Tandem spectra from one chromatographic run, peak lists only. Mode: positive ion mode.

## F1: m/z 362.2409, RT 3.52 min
<peak_mz>362.241</peak_mz>
<y>999</y>

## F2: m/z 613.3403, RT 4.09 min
<peak_mz>317.065 613.340</peak_mz>
<y>36 999</y>

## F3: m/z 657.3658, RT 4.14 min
<peak_mz>657.366</peak_mz>
<y>999</y>

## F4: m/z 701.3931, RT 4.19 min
<peak_mz>701.391</peak_mz>
<y>999</y>

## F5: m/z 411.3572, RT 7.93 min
<peak_mz>124.075 125.060 126.062 142.088 152.070 153.054 154.057 169.095 170.081 171.084 187.108 281.220 282.205 299.230</peak_mz>
<y>198 244 48 38 417 999 134 97 956 57 60 48 59 60</y>

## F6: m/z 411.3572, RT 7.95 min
<peak_mz>110.059 124.075 125.060 142.084 152.070 153.054 154.057 169.096 170.080 171.083 187.107 281.221 282.207 283.213</peak_mz>
<y>30 117 282 34 267 999 96 93 731 58 58 55 83 31</y>

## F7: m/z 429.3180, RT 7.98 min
<peak_mz>322.305 323.315 324.316 429.317</peak_mz>
<y>47 196 60 999</y>

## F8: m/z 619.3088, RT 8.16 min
<peak_mz>499.358 500.363 619.310</peak_mz>
<y>64 25 999</y>

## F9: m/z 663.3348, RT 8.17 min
<peak_mz>543.385 563.402 661.416 663.336</peak_mz>
<y>43 22 28 999</y>

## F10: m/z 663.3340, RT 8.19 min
<peak_mz>543.388 663.334</peak_mz>
<y>41 999</y>

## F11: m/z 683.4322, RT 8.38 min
<peak_mz>683.431</peak_mz>
<y>999</y>

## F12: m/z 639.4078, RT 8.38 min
<peak_mz>639.406</peak_mz>
<y>999</y>

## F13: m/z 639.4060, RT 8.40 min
<peak_mz>553.298 639.406</peak_mz>
<y>31 999</y>

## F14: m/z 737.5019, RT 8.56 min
<peak_mz>133.086 737.501</peak_mz>
<y>12 999</y>

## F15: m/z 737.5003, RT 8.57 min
<peak_mz>737.132 737.499</peak_mz>
<y>11 999</y>

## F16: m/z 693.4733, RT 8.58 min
<peak_mz>133.084 693.474</peak_mz>
<y>6 999</y>

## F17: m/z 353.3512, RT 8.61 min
<peak_mz>324.326 353.351</peak_mz>
<y>113 999</y>

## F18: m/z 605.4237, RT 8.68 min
<peak_mz>605.423</peak_mz>
<y>999</y>

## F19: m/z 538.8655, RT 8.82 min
<peak_mz>133.086 144.076 166.088 177.111 221.136 289.162 300.285 333.190 340.321 525.287</peak_mz>
<y>523 473 253 731 341 275 300 307 999 239</y>

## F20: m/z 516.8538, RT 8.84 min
<peak_mz>133.087 144.077 166.089 177.114 178.110 221.135 333.194 334.191 375.206 377.214 413.283</peak_mz>
<y>999 561 343 400 357 359 241 402 311 297 427</y>

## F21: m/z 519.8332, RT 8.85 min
<peak_mz>144.076 160.973 162.990 177.112 181.005 265.168 333.186 359.212 375.212 377.216 517.368 519.831</peak_mz>
<y>207 116 274 159 156 110 162 236 139 106 814 999</y>

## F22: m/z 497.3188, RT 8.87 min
<peak_mz>133.085 144.076 166.087 177.112 178.114 375.191 377.215 427.211 481.263 494.320 494.812 497.320</peak_mz>
<y>70 53 37 92 46 41 53 42 99 38 44 999</y>

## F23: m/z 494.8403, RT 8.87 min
<peak_mz>133.086 144.076 166.094 177.109 333.183 377.216 378.207 427.205</peak_mz>
<y>999 749 433 675 291 558 286 378</y>

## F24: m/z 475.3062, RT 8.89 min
<peak_mz>133.086 144.076 177.114 282.278 333.187 347.176 375.194 377.207 421.235 472.296 472.795 473.342 475.304</peak_mz>
<y>61 52 58 45 74 45 64 50 58 58 57 405 999</y>

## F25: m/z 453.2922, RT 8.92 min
<peak_mz>177.112 289.154 419.220 450.284 450.792 453.293</peak_mz>
<y>75 89 74 54 97 999</y>

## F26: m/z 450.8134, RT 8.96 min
<peak_mz>369.297 370.300 371.302</peak_mz>
<y>999 222 73</y>

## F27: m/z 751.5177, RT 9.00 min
<peak_mz>751.518</peak_mz>
<y>999</y>

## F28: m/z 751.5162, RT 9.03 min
<peak_mz>751.517</peak_mz>
<y>999</y>

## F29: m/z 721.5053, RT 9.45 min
<peak_mz>177.116 721.504</peak_mz>
<y>38 999</y>

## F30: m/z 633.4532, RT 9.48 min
<peak_mz>633.453</peak_mz>
<y>999</y>

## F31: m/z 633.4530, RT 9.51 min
<peak_mz>177.112 633.454</peak_mz>
<y>23 999</y>

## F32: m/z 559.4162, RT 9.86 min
<peak_mz>557.397 559.417</peak_mz>
<y>42 999</y>

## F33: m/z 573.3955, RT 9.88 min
<peak_mz>311.296 479.335 573.396</peak_mz>
<y>35 62 999</y>

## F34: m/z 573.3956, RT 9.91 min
<peak_mz>311.292 573.397</peak_mz>
<y>68 999</y>

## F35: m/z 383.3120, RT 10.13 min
<peak_mz>212.236 338.379 366.411 368.385 383.311</peak_mz>
<y>112 32 22 81 999</y>

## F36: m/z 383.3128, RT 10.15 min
<peak_mz>212.237 216.228 324.321 338.373 366.408 368.385 383.312</peak_mz>
<y>221 47 35 45 41 109 999</y>

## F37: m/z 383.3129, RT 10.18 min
<peak_mz>212.237 216.234 338.376 368.395 383.313</peak_mz>
<y>160 26 38 38 999</y>

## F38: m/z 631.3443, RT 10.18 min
<peak_mz>511.389 512.395 631.343</peak_mz>
<y>128 64 999</y>

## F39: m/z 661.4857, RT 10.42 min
<peak_mz>659.462 661.485</peak_mz>
<y>30 999</y>

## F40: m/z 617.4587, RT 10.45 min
<peak_mz>615.445 617.458</peak_mz>
<y>46 999</y>

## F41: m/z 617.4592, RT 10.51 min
<peak_mz>615.438 617.462</peak_mz>
<y>116 999</y>

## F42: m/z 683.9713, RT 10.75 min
<peak_mz>133.085 144.076 166.090 177.111 188.106 199.091 221.136 333.188 377.214 419.226 421.246 549.311 657.379</peak_mz>
<y>680 635 455 999 309 329 466 340 275 297 202 253 202</y>

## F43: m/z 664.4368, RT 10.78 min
<peak_mz>133.084 144.075 166.092 177.111 188.101 221.135 333.189 419.222 421.230 664.436</peak_mz>
<y>64 52 34 51 30 29 35 33 45 999</y>

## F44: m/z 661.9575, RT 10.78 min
<peak_mz>133.085 144.077 166.092 177.113 188.101 210.119 333.176 377.217 658.367 659.465</peak_mz>
<y>743 999 441 462 308 268 298 549 212 585</y>

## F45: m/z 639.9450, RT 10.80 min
<peak_mz>102.065 133.087 144.075 177.111 188.100 210.115 221.135 333.189 375.195 421.239</peak_mz>
<y>415 999 587 744 383 547 534 578 336 393</y>

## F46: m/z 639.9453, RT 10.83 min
<peak_mz>133.086 144.078 166.091 177.111 179.124 188.099 199.122 221.138 289.164 333.182 377.210 465.254 469.360 613.346</peak_mz>
<y>999 630 600 479 234 325 238 415 240 605 517 293 293 266</y>

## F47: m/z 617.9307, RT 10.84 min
<peak_mz>102.066 124.080 133.084 144.077 166.089 177.111 188.104 210.116 221.135 333.184 377.223 463.256 613.342 615.443</peak_mz>
<y>132 143 337 286 186 337 250 228 155 175 145 163 167 999</y>

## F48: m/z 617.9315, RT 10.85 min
<peak_mz>133.086 144.074 166.088 175.095 177.111 188.100 221.139 333.184 375.197 377.213 421.238 457.314 463.253 615.442</peak_mz>
<y>858 679 586 244 999 369 487 367 270 445 281 246 229 665</y>

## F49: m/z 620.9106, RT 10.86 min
<peak_mz>133.086 144.076 166.090 221.136 377.210 620.911</peak_mz>
<y>53 39 58 43 46 999</y>

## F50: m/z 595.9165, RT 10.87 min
<peak_mz>133.086 144.076 166.088 177.113 221.137 333.190 377.215 463.247</peak_mz>
<y>892 626 999 650 346 175 396 269</y>

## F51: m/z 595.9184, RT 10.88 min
<peak_mz>102.065 124.080 133.087 144.078 155.097 166.088 175.095 177.110 188.101 210.114 333.185 377.210 499.358 529.362</peak_mz>
<y>318 309 941 628 392 609 318 999 521 579 378 662 325 300</y>

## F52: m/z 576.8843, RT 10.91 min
<peak_mz>133.087 144.077 166.089 177.113 576.883</peak_mz>
<y>121 72 69 126 999</y>

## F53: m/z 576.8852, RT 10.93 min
<peak_mz>133.089 177.111 377.217 576.886</peak_mz>
<y>140 152 88 999</y>

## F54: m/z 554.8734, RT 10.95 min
<peak_mz>117.088 144.076 165.051 166.092 377.216 553.352 554.872</peak_mz>
<y>49 83 44 48 50 60 999</y>

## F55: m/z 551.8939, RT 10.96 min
<peak_mz>133.086 144.077 155.102 166.089 177.112 221.140 377.215 421.238 525.285</peak_mz>
<y>314 356 184 250 999 180 253 292 188</y>

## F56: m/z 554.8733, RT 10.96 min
<peak_mz>133.085 144.074 165.054 177.112 525.288 554.874</peak_mz>
<y>149 127 148 105 74 999</y>

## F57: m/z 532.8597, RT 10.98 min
<peak_mz>133.086 144.081 166.092 177.114 188.104 333.185 377.217 525.296 526.285 532.859</peak_mz>
<y>186 92 58 81 53 78 75 51 63 999</y>

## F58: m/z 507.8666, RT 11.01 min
<peak_mz>102.069 131.070 133.087 144.075 166.093 177.111 188.099 221.136 331.170 333.189 377.219 429.279 437.229 481.262</peak_mz>
<y>270 209 750 584 366 999 232 204 236 220 300 220 298 488</y>

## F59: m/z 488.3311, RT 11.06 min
<peak_mz>177.110 481.261 488.330</peak_mz>
<y>75 96 999</y>

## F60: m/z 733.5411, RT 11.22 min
<peak_mz>733.540</peak_mz>
<y>999</y>

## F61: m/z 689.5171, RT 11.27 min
<peak_mz>177.114 689.516</peak_mz>
<y>9 999</y>

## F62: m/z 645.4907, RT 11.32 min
<peak_mz>645.272 645.490</peak_mz>
<y>8 999</y>

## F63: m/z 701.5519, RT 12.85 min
<peak_mz>133.086 701.551</peak_mz>
<y>37 999</y>

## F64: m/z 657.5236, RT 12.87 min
<peak_mz>657.525</peak_mz>
<y>999</y>

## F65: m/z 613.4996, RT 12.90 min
<peak_mz>613.500</peak_mz>
<y>999</y>

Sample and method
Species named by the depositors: Homo sapiens
Instrument: maXis
Material: child mattress dust
Health: no asthma
Project: Mattress Dust
